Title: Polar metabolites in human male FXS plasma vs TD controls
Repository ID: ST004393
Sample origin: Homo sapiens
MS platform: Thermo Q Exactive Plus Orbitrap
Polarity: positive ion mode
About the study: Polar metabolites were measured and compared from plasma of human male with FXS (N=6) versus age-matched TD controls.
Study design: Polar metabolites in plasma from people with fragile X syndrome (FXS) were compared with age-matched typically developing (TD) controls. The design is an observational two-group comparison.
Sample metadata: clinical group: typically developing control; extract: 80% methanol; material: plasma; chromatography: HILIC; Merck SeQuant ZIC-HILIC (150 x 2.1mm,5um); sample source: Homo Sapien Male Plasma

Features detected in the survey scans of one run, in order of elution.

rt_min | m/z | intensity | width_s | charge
8.91 | 344.014 | 7.6e4 | 13 | -
8.91 | 378.990 | 7.4e4 | 9 | -
8.93 | 915.628 | 4.2e5 | 23 | -
8.93 | 915.734 | 3.2e5 | 6 | -
8.93 | 959.605 | 2.0e5 | 27 | -
8.93 | 959.547 | 1.7e5 | 14 | -
8.93 | 302.019 | 1.5e5 | 17 | -
8.93 | 222.116 | 1.3e5 | 29 | -
8.93 | 284.197 | 1.3e5 | 26 | -
8.93 | 118.123 | 6.0e4 | 61 | -
8.96 | 909.098 | 2.1e5 | 10 | -
8.96 | 966.774 | 1.9e5 | 33 | -
8.96 | 966.103 | 1.5e5 | 13 | -
8.96 | 376.993 | 1.2e5 | 19 | -
8.96 | 959.156 | 1.1e5 | 14 | -
8.96 | 355.073 | 9.8e4 | 13 | -
8.96 | 199.108 | 8.9e4 | 78 | -
8.96 | 112.095 | 7.3e4 | 66 | -
8.96 | 151.061 | 5.0e4 | 10 | -
8.98 | 351.011 | 3.3e5 | 10 | -
8.98 | 187.071 | 8.4e4 | 6 | -
8.98 | 963.159 | 8.3e4 | 12 | -
8.98 | 173.092 | 8.0e4 | 63 | -
9.01 | 966.329 | 3.1e5 | 9 | 2
9.01 | 194.085 | 2.7e5 | 95 | -
9.01 | 869.848 | 2.1e5 | 22 | -
9.01 | 915.997 | 1.6e5 | 17 | -
9.01 | 863.545 | 1.3e5 | 10 | -
9.03 | 966.273 | 3.3e5 | 13 | -
9.03 | 300.048 | 1.3e5 | 19 | -
9.03 | 134.081 | 9.2e4 | 65 | -
9.03 | 333.168 | 7.5e4 | 9 | -
9.03 | 367.991 | 6.5e4 | 14 | -
9.05 | 915.839 | 3.1e5 | 29 | -
9.05 | 316.190 | 1.7e5 | 23 | -
9.05 | 489.114 | 1.4e5 | 12 | -
9.05 | 428.036 | 1.2e5 | 14 | -
9.05 | 863.695 | 7.9e4 | 13 | -
9.05 | 230.140 | 7.7e4 | 78 | -
9.05 | 187.144 | 6.5e4 | 35 | -
9.05 | 118.065 | 6.5e4 | 59 | -
9.05 | 119.085 | 6.3e4 | 13 | -
9.05 | 119.060 | 6.1e4 | 23 | -
9.08 | 205.082 | 2.9e5 | 13 | -
9.08 | 298.101 | 2.5e5 | 12 | -
9.08 | 255.046 | 1.5e5 | 13 | -
9.08 | 205.118 | 1.4e5 | 59 | -
9.08 | 967.439 | 1.3e5 | 16 | -
9.08 | 965.497 | 8.5e4 | 7 | -
9.08 | 127.058 | 6.6e4 | 14 | -
9.08 | 314.095 | 6.3e4 | 16 | -
9.08 | 229.118 | 6.1e4 | 59 | -
9.08 | 339.264 | 5.1e4 | 9 | -
9.10 | 212.043 | 1.7e5 | 12 | -
9.10 | 146.980 | 1.6e5 | 271 | -
9.10 | 305.145 | 9.8e4 | 10 | -
9.10 | 140.070 | 7.7e4 | 17 | -
9.10 | 176.066 | 6.5e4 | 9 | -
9.13 | 214.032 | 2.0e5 | 16 | -
9.13 | 365.105 | 1.7e5 | 35 | -
9.13 | 913.362 | 8.2e4 | 10 | -
9.13 | 146.045 | 7.8e4 | 6 | -
9.13 | 138.055 | 7.6e4 | 79 | -
9.13 | 342.042 | 6.9e4 | 13 | -
9.13 | 188.092 | 4.7e4 | 10 | -
9.13 | 959.769 | 4.6e4 | 13 | -
9.15 | 320.034 | 2.9e5 | 17 | -
9.15 | 271.023 | 1.6e5 | 13 | -
9.15 | 908.782 | 1.3e5 | 7 | -
9.15 | 132.077 | 1.1e5 | 40 | -
9.15 | 168.065 | 8.0e4 | 53 | -
9.17 | 139.106 | 1.3e5 | 92 | -
9.17 | 193.133 | 8.6e4 | 62 | -
9.17 | 192.050 | 8.0e4 | 12 | -
9.17 | 148.087 | 6.8e4 | 46 | -
9.17 | 191.066 | 6.1e4 | 9 | -
9.20 | 908.888 | 1.4e5 | 27 | -
9.20 | 863.745 | 1.2e5 | 13 | -
9.20 | 125.082 | 8.5e4 | 94 | -
9.20 | 204.087 | 7.6e4 | 26 | -
9.20 | 88.079 | 7.5e4 | 12 | -
9.20 | 140.126 | 5.6e4 | 40 | -
9.22 | 144.113 | 2.0e5 | 102 | -
9.22 | 247.166 | 2.0e5 | 93 | -
9.22 | 125.090 | 1.7e5 | 86 | -
9.22 | 126.074 | 1.2e5 | 128 | -
9.22 | 146.129 | 1.1e5 | 105 | -
9.22 | 908.992 | 9.1e4 | 13 | -
9.22 | 157.080 | 7.2e4 | 33 | -
9.22 | 188.139 | 7.0e4 | 43 | -
9.22 | 180.113 | 6.8e4 | 48 | -
9.22 | 278.247 | 4.7e4 | 20 | -
9.25 | 151.086 | 1.5e5 | 128 | -
9.25 | 89.071 | 8.4e4 | 48 | -
9.25 | 198.123 | 7.7e4 | 65 | -
9.25 | 180.087 | 7.2e4 | 56 | -
9.25 | 870.149 | 6.5e4 | 12 | -
9.27 | 191.186 | 1.8e5 | 95 | -
9.27 | 278.987 | 9.0e4 | 7 | -
9.27 | 571.068 | 8.6e4 | 13 | -
9.27 | 255.155 | 7.6e4 | 52 | -
9.27 | 358.218 | 7.4e4 | 38 | -
9.27 | 306.976 | 6.8e4 | 12 | -
9.29 | 285.020 | 2.2e5 | 12 | -
9.29 | 304.027 | 1.6e5 | 13 | -
9.29 | 151.983 | 1.6e5 | 10 | -
9.29 | 320.004 | 1.3e5 | 17 | -
9.29 | 73.077 | 1.2e5 | 43 | -
9.29 | 222.181 | 1.0e5 | 59 | -
9.29 | 265.008 | 1.0e5 | 10 | -
9.29 | 160.181 | 8.6e4 | 62 | -
9.29 | 112.051 | 8.1e4 | 85 | -
9.29 | 119.084 | 7.2e4 | 52 | -
9.29 | 194.092 | 7.1e4 | 68 | -
9.29 | 328.207 | 6.9e4 | 43 | -
9.29 | 155.154 | 6.3e4 | 30 | -
9.29 | 72.045 | 6.2e4 | 53 | -
9.29 | 105.074 | 6.1e4 | 22 | -
9.29 | 127.039 | 5.3e4 | 13 | -
9.29 | 150.112 | 4.3e4 | 13 | -
9.32 | 280.186 | 3.3e5 | 76 | 1
9.32 | 284.995 | 2.1e5 | 14 | -
9.32 | 264.191 | 1.8e5 | 79 | -
9.32 | 249.045 | 1.5e5 | 12 | -
9.32 | 235.092 | 1.4e5 | 10 | -
9.32 | 225.144 | 7.7e4 | 39 | -
9.32 | 239.160 | 7.7e4 | 53 | -
9.32 | 252.048 | 4.7e4 | 16 | -
9.34 | 128.118 | 3.8e5 | 114 | -
9.34 | 152.071 | 1.1e5 | 68 | -
9.34 | 118.091 | 8.0e4 | 33 | -
9.34 | 319.008 | 7.9e4 | 7 | -
9.34 | 73.085 | 6.9e4 | 56 | -
9.34 | 185.128 | 5.7e4 | 13 | -
9.37 | 195.134 | 7.9e4 | 52 | -
9.37 | 323.181 | 7.9e4 | 12 | -
9.37 | 496.339 | 4.6e4 | 14 | -
9.39 | 168.069 | 4.7e5 | 73 | -
9.39 | 156.042 | 2.9e5 | 46 | -
9.39 | 309.165 | 1.5e5 | 16 | -
9.39 | 381.079 | 9.9e4 | 62 | -
9.39 | 142.134 | 8.5e4 | 71 | -
9.39 | 291.155 | 7.3e4 | 10 | -
9.39 | 197.092 | 5.7e4 | 26 | -
9.39 | 108.081 | 5.4e4 | 14 | -
9.41 | 127.087 | 6.4e5 | 48 | -
9.41 | 250.051 | 5.3e5 | 49 | -
9.41 | 234.077 | 4.8e5 | 99 | -
9.41 | 239.106 | 3.4e5 | 82 | -
9.41 | 212.139 | 2.9e5 | 75 | -
9.41 | 230.150 | 2.0e5 | 55 | -
9.41 | 193.155 | 1.2e5 | 110 | -
9.41 | 186.196 | 7.8e4 | 92 | -
9.41 | 863.442 | 7.8e4 | 10 | -
9.41 | 204.123 | 7.2e4 | 27 | -
9.41 | 134.118 | 6.6e4 | 49 | -
9.41 | 112.076 | 6.2e4 | 71 | -
9.41 | 143.118 | 5.9e4 | 45 | -
9.41 | 114.128 | 5.7e4 | 12 | -
9.41 | 152.057 | 5.4e4 | 12 | -
9.41 | 114.078 | 5.4e4 | 26 | -
9.44 | 154.134 | 2.6e5 | 115 | -
9.44 | 170.129 | 1.7e5 | 101 | -
9.44 | 208.144 | 1.2e5 | 78 | -
9.44 | 140.082 | 1.1e5 | 148 | -
9.44 | 105.106 | 9.0e4 | 19 | -
9.44 | 331.147 | 8.7e4 | 13 | -
9.44 | 277.199 | 8.7e4 | 91 | -
9.44 | 88.079 | 8.5e4 | 30 | -
9.44 | 154.086 | 8.2e4 | 69 | -
9.44 | 908.940 | 7.6e4 | 7 | -
9.44 | 142.026 | 7.5e4 | 19 | -
9.44 | 162.102 | 7.3e4 | 71 | -
9.44 | 168.113 | 7.3e4 | 58 | -
9.44 | 231.181 | 6.8e4 | 52 | -
9.44 | 175.086 | 6.4e4 | 16 | -
9.44 | 189.160 | 5.3e4 | 46 | -
9.44 | 787.602 | 4.3e4 | 7 | -
9.46 | 124.041 | 1.5e5 | 14 | -
9.46 | 136.087 | 9.0e4 | 86 | -
9.46 | 217.154 | 6.3e4 | 14 | -
9.46 | 130.123 | 4.8e4 | 29 | -
9.49 | 869.997 | 1.7e5 | 9 | -
9.49 | 247.106 | 7.5e4 | 69 | -
9.49 | 520.508 | 6.6e4 | 55 | -
9.49 | 163.133 | 5.4e4 | 36 | -
9.49 | 96.064 | 4.8e4 | 22 | -
9.51 | 194.129 | 3.0e5 | 81 | -
9.51 | 150.077 | 1.5e5 | 72 | -
9.51 | 192.113 | 1.2e5 | 105 | -
9.51 | 179.118 | 1.1e5 | 92 | -
9.51 | 141.121 | 1.1e5 | 105 | -
9.51 | 210.124 | 8.5e4 | 56 | -
9.51 | 170.081 | 6.3e4 | 63 | -
9.51 | 150.102 | 5.4e4 | 12 | -
9.51 | 196.144 | 4.8e4 | 7 | -
9.53 | 966.496 | 2.7e5 | 7 | -
9.53 | 183.113 | 1.7e5 | 94 | -
9.53 | 252.191 | 7.5e4 | 61 | -
9.53 | 121.076 | 7.4e4 | 78 | -
9.56 | 959.491 | 1.1e5 | 33 | -
9.56 | 285.069 | 1.1e5 | 17 | -
9.56 | 153.066 | 1.0e5 | 179 | -
9.56 | 118.090 | 9.6e4 | 55 | -
9.56 | 276.155 | 8.9e4 | 13 | -
9.56 | 353.191 | 8.4e4 | 9 | -
9.56 | 489.114 | 7.2e4 | 6 | -
9.56 | 164.128 | 7.1e4 | 30 | -
9.56 | 126.091 | 6.0e4 | 38 | -
9.56 | 209.092 | 6.0e4 | 53 | -
9.56 | 151.061 | 5.9e4 | 14 | -
9.56 | 292.186 | 5.6e4 | 23 | -
9.56 | 222.123 | 5.2e4 | 26 | -
9.56 | 137.107 | 4.4e4 | 12 | -
9.58 | 263.087 | 2.5e5 | 17 | -
9.58 | 128.954 | 1.6e5 | 82 | -
9.58 | 169.097 | 1.5e5 | 222 | -
9.58 | 165.113 | 7.4e4 | 76 | -
9.58 | 190.097 | 5.6e4 | 49 | -
9.58 | 200.139 | 4.5e4 | 9 | -
9.61 | 527.158 | 2.8e5 | 23 | 1
9.61 | 165.102 | 2.0e5 | 107 | -
9.61 | 119.118 | 1.1e5 | 110 | -
9.61 | 869.897 | 1.0e5 | 17 | -
9.61 | 966.771 | 8.9e4 | 9 | -
9.61 | 88.079 | 8.6e4 | 23 | -
9.61 | 238.176 | 6.2e4 | 27 | -
9.61 | 140.070 | 5.9e4 | 14 | -
9.61 | 129.055 | 5.1e4 | 16 | -
9.63 | 146.165 | 3.7e5 | 95 | -
9.63 | 209.149 | 2.1e5 | 97 | -
9.63 | 294.202 | 1.6e5 | 101 | -
9.63 | 183.080 | 1.4e5 | 99 | -
9.63 | 129.139 | 1.2e5 | 52 | -
9.63 | 179.154 | 9.7e4 | 49 | -
9.63 | 88.074 | 8.7e4 | 37 | -
9.63 | 298.197 | 6.9e4 | 37 | -
9.63 | 174.160 | 6.1e4 | 42 | -
9.63 | 119.060 | 5.9e4 | 27 | -
9.65 | 223.165 | 1.1e5 | 110 | -
9.65 | 522.202 | 1.0e5 | 22 | -
9.65 | 244.066 | 8.5e4 | 9 | -
9.65 | 979.719 | 7.6e4 | 16 | -
9.65 | 325.112 | 7.2e4 | 17 | -
9.65 | 138.066 | 6.7e4 | 71 | -
9.65 | 142.106 | 5.4e4 | 32 | -
9.65 | 214.099 | 5.2e4 | 22 | -
9.65 | 185.165 | 5.1e4 | 23 | -
9.65 | 220.133 | 4.4e4 | 7 | -
9.68 | 915.840 | 1.2e5 | 9 | -
9.68 | 250.176 | 8.5e4 | 66 | -
9.70 | 127.087 | 6.3e5 | 19 | -
9.70 | 203.175 | 3.8e5 | 104 | -
9.70 | 142.097 | 1.8e5 | 108 | -
9.70 | 89.108 | 1.6e5 | 101 | -
9.70 | 155.081 | 1.5e5 | 171 | -
9.70 | 132.149 | 1.5e5 | 97 | -
9.70 | 403.083 | 1.2e5 | 10 | -
9.70 | 211.108 | 1.2e5 | 93 | -
9.70 | 178.133 | 1.1e5 | 99 | -
9.70 | 108.045 | 7.9e4 | 82 | -
9.70 | 326.228 | 7.9e4 | 53 | -
9.70 | 210.112 | 6.4e4 | 14 | -
9.70 | 232.040 | 6.3e4 | 14 | -
9.70 | 130.098 | 6.2e4 | 17 | -
9.73 | 177.102 | 3.4e5 | 101 | -
9.73 | 193.097 | 1.1e5 | 65 | -
9.73 | 197.128 | 8.0e4 | 72 | -
9.73 | 260.044 | 6.8e4 | 10 | -
9.73 | 131.082 | 6.8e4 | 65 | -
9.73 | 156.991 | 5.0e4 | 10 | -
9.73 | 196.144 | 4.9e4 | 6 | -
9.75 | 182.129 | 1.7e5 | 53 | -
9.75 | 161.128 | 1.0e5 | 78 | -
9.75 | 148.108 | 6.4e4 | 10 | -
9.75 | 180.044 | 6.2e4 | 36 | -
9.75 | 71.061 | 6.1e4 | 35 | -
9.78 | 195.113 | 3.7e5 | 146 | -
9.78 | 250.093 | 3.6e5 | 52 | -
9.78 | 152.118 | 3.2e5 | 115 | -
9.78 | 164.118 | 1.8e5 | 56 | -
9.78 | 176.118 | 1.8e5 | 99 | -
9.78 | 101.108 | 8.7e4 | 73 | -
9.78 | 118.083 | 8.1e4 | 39 | -
9.78 | 166.134 | 6.3e4 | 49 | -
9.78 | 166.064 | 6.2e4 | 32 | -
9.78 | 180.102 | 5.3e4 | 13 | -
9.78 | 175.086 | 5.0e4 | 9 | -
9.78 | 208.108 | 4.7e4 | 14 | -
9.80 | 124.041 | 1.6e5 | 22 | -
9.80 | 118.091 | 9.0e4 | 26 | -
9.80 | 112.112 | 7.8e4 | 61 | -
9.80 | 167.118 | 7.6e4 | 66 | -
9.80 | 191.081 | 7.2e4 | 55 | -
9.80 | 120.091 | 7.0e4 | 46 | -
9.80 | 212.118 | 5.6e4 | 10 | -
9.80 | 259.190 | 5.6e4 | 23 | -
9.80 | 204.087 | 5.6e4 | 37 | -
9.80 | 163.144 | 5.0e4 | 10 | -
9.80 | 130.123 | 4.9e4 | 9 | -
9.82 | 979.941 | 1.1e5 | 13 | -
9.82 | 104.096 | 8.6e4 | 17 | -
9.82 | 147.092 | 6.9e4 | 26 | -
9.82 | 158.165 | 6.7e4 | 56 | -
9.82 | 248.196 | 5.6e4 | 36 | -
9.85 | 70.066 | 5.0e5 | 105 | -
9.85 | 966.551 | 2.3e5 | 10 | -
9.85 | 104.102 | 1.1e5 | 22 | -
9.85 | 119.086 | 9.3e4 | 85 | -
9.85 | 966.384 | 9.2e4 | 12 | -
9.85 | 979.829 | 8.3e4 | 29 | -
9.85 | 103.123 | 7.1e4 | 45 | -
9.85 | 241.154 | 7.0e4 | 61 | -
9.85 | 128.090 | 5.3e4 | 32 | -
9.85 | 188.092 | 4.8e4 | 7 | -
9.87 | 104.112 | 1.8e5 | 19 | -
9.87 | 915.627 | 1.5e5 | 17 | -
9.87 | 915.679 | 1.3e5 | 23 | -
9.87 | 106.114 | 9.8e4 | 14 | -
9.87 | 136.097 | 6.9e4 | 50 | -
9.87 | 173.128 | 6.7e4 | 43 | -
9.87 | 361.019 | 5.9e4 | 9 | -
9.87 | 388.341 | 5.8e4 | 16 | -
9.87 | 169.133 | 5.8e4 | 30 | -
9.87 | 185.128 | 5.4e4 | 17 | -
9.87 | 150.102 | 4.6e4 | 10 | -
9.90 | 339.037 | 1.6e5 | 13 | -
9.90 | 387.150 | 7.1e4 | 6 | -
9.90 | 239.149 | 5.2e4 | 45 | -
9.92 | 120.081 | 9.4e4 | 86 | -
9.92 | 104.142 | 9.1e4 | 10 | -
9.92 | 79.042 | 7.9e4 | 73 | -
9.92 | 104.074 | 7.9e4 | 14 | -
9.92 | 89.073 | 6.3e4 | 55 | -
9.94 | 980.055 | 7.2e4 | 14 | -
9.94 | 260.196 | 7.2e4 | 10 | -
9.94 | 187.144 | 5.8e4 | 20 | -
9.94 | 142.106 | 5.4e4 | 12 | -
9.97 | 221.186 | 1.0e5 | 23 | -
9.97 | 222.112 | 9.0e4 | 72 | -
9.97 | 218.129 | 7.0e4 | 36 | -
9.97 | 339.264 | 5.3e4 | 20 | -
9.99 | 127.087 | 5.7e5 | 52 | -
9.99 | 105.105 | 3.1e5 | 10 | -
9.99 | 205.155 | 2.0e5 | 16 | -
9.99 | 182.084 | 1.0e5 | 19 | -
9.99 | 161.165 | 8.0e4 | 68 | -
9.99 | 160.097 | 7.6e4 | 69 | -
9.99 | 184.108 | 6.6e4 | 61 | -
10.01 | 104.098 | 1.3e5 | 16 | -
10.01 | 114.078 | 5.4e4 | 7 | -
10.04 | 295.150 | 3.5e5 | 12 | -
10.04 | 331.147 | 9.7e4 | 9 | -
10.06 | 309.165 | 6.4e5 | 13 | 1
10.06 | 291.155 | 1.7e5 | 14 | -
10.06 | 164.092 | 7.0e4 | 12 | -
10.09 | 172.097 | 7.5e4 | 78 | -
10.09 | 213.159 | 6.4e4 | 79 | -
10.09 | 135.092 | 5.7e4 | 53 | -
10.11 | 130.097 | 1.8e5 | 20 | -
10.11 | 739.941 | 1.3e5 | 17 | -
10.11 | 249.144 | 1.0e5 | 122 | -
10.11 | 140.070 | 8.5e4 | 22 | -
10.13 | 134.081 | 6.7e4 | 25 | -
10.13 | 142.123 | 6.3e4 | 22 | -
10.16 | 265.111 | 9.7e4 | 29 | -
10.16 | 156.149 | 7.5e4 | 78 | -
10.18 | 720.968 | 2.0e5 | 10 | -
10.18 | 739.888 | 1.1e5 | 17 | -
10.23 | 427.095 | 4.7e5 | 12 | -
10.23 | 449.077 | 1.5e5 | 9 | -
10.23 | 105.106 | 7.7e4 | 9 | -
10.26 | 969.126 | 8.4e4 | 9 | -
10.26 | 163.112 | 6.2e4 | 9 | -
10.30 | 370.073 | 2.9e5 | 13 | -
10.30 | 106.100 | 1.1e5 | 99 | -
10.33 | 220.925 | 1.0e5 | 62 | -
10.35 | 317.056 | 4.6e5 | 9 | -
10.35 | 90.055 | 2.9e5 | 6 | -
10.35 | 138.055 | 1.7e5 | 13 | -
10.35 | 101.108 | 1.1e5 | 10 | -
10.35 | 118.091 | 9.4e4 | 36 | -
10.35 | 218.984 | 7.8e4 | 56 | -
10.38 | 105.106 | 8.5e4 | 19 | -
10.38 | 139.106 | 7.4e4 | 16 | -
10.40 | 201.984 | 9.5e4 | 12 | -
10.42 | 304.161 | 2.4e5 | 12 | -
10.42 | 118.134 | 8.0e4 | 19 | -
10.45 | 203.006 | 9.0e4 | 59 | -
10.47 | 826.727 | 1.8e5 | 13 | -
10.50 | 803.131 | 1.7e5 | 16 | -
10.50 | 276.155 | 9.2e4 | 10 | -
10.50 | 130.123 | 8.6e4 | 22 | -
10.52 | 222.181 | 6.7e4 | 17 | -
10.52 | 199.108 | 6.6e4 | 10 | -
10.54 | 720.841 | 1.5e5 | 9 | -
10.57 | 780.991 | 2.5e5 | 6 | -
10.57 | 282.202 | 7.2e4 | 10 | -
10.59 | 739.862 | 1.6e5 | 26 | -
10.59 | 268.186 | 1.3e5 | 95 | -
